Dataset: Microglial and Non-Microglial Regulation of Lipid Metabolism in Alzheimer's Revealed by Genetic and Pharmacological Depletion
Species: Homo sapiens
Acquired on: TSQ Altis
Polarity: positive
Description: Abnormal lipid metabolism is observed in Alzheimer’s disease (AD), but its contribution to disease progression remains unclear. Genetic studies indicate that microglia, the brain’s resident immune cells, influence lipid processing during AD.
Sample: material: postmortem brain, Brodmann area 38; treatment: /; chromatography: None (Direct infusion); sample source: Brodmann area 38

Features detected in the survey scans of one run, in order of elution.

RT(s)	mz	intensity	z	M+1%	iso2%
354	700.8	3.6e5	-	-	-
354	655.3	3.0e5	-	-	-
354	934.4	2.8e5	-	-	-
354	743.2	3.3e5	-	-	-
354	972.4	2.7e5	-	-	-
354	872.8	2.7e5	-	-	-
355	674.2	5.0e5	-	-	-
355	621.3	4.0e5	-	-	-
355	618.9	3.2e5	-	-	-
355	727.9	3.1e5	-	-	-
355	982.2	3.1e5	-	-	-
355	636.9	3.0e5	-	-	-
355	668.9	2.8e5	-	-	-
355	981.2	2.8e5	-	-	-
356	777.8	5.2e5	-	-	-
356	842.2	3.4e5	-	-	-
356	716.6	3.3e5	-	-	-
356	911.7	2.9e5	-	-	-
356	867.6	2.9e5	-	-	-
356	966.4	2.8e5	-	-	-
357	690.1	3.9e5	-	-	-
357	687.4	3.7e5	-	-	-
357	862.2	3.2e5	-	-	-
357	953.5	2.8e5	-	-	-
357	649.3	2.7e5	-	-	-
358	689.2	4.6e5	-	-	-
358	664.4	4.5e5	-	-	-
358	645.0	4.1e5	-	-	-
358	641.1	3.9e5	-	-	-
358	626.4	3.3e5	-	-	-
358	957.6	4.3e5	1	80	-
358	860.7	4.1e5	-	-	-
358	729.6	3.4e5	-	-	-
358	670.8	3.2e5	-	-	-
358	962.9	2.9e5	-	-	-
359	913.8	5.8e5	-	-	-
359	605.4	4.0e5	-	-	-
359	676.4	3.2e5	-	-	-
360	660.9	3.6e5	-	-	-
360	667.4	3.5e5	-	-	-
360	620.4	3.2e5	-	-	-
360	655.9	2.8e5	-	-	-
361	750.8	3.8e5	-	-	-
361	720.8	3.0e5	-	-	-
362	748.2	4.8e5	-	-	-
362	908.5	3.4e5	-	-	-
362	878.8	3.1e5	-	-	-
362	731.1	2.9e5	-	-	-
362	602.8	2.8e5	-	-	-
362	747.4	5.0e5	-	-	-
362	876.5	3.4e5	-	-	-
362	619.4	3.1e5	-	-	-
362	729.1	3.0e5	-	-	-
362	926.5	3.0e5	-	-	-
362	623.0	2.8e5	-	-	-
362	641.8	2.8e5	-	-	-
363	746.8	7.7e5	-	-	-
363	669.5	7.1e5	-	-	-
363	661.8	4.1e5	-	-	-
363	675.7	3.8e5	-	-	-
363	640.1	3.7e5	-	-	-
363	853.6	3.7e5	-	-	-
363	708.1	3.3e5	-	-	-
363	677.7	3.0e5	-	-	-
364	745.1	3.3e5	-	-	-
364	658.0	3.0e5	-	-	-
364	624.1	2.9e5	-	-	-
364	666.1	2.7e5	-	-	-
365	829.2	3.4e5	-	-	-
365	697.8	3.1e5	-	-	-
366	631.2	4.6e5	-	-	-
366	611.1	3.6e5	-	-	-
366	896.4	3.0e5	-	-	-
366	942.1	2.8e5	-	-	-
366	934.7	2.7e5	1	91	-
366	727.5	6.2e5	-	-	-
366	758.2	5.9e5	1	55	-
366	720.9	3.9e5	-	-	-
366	757.1	3.8e5	-	-	-
366	773.1	3.8e5	-	-	-
366	613.8	3.4e5	-	-	-
367	825.6	3.9e5	-	-	-
367	645.0	3.4e5	-	-	-
367	911.9	3.2e5	-	-	-
368	618.6	4.5e5	-	-	-
368	871.4	3.7e5	-	-	-
368	655.5	3.2e5	-	-	-
368	677.1	3.0e5	-	-	-
369	872.4	3.5e5	-	-	-
369	618.2	3.5e5	-	-	-
369	665.3	3.4e5	-	-	-
369	910.6	2.8e5	-	-	-
370	775.4	4.8e5	-	-	-
370	990.6	3.4e5	-	-	-
370	649.3	3.1e5	-	-	-
370	666.9	3.0e5	-	-	-
370	624.5	3.0e5	-	-	-
370	672.4	2.8e5	-	-	-
370	619.1	2.7e5	-	-	-
370	674.9	4.2e5	-	-	-
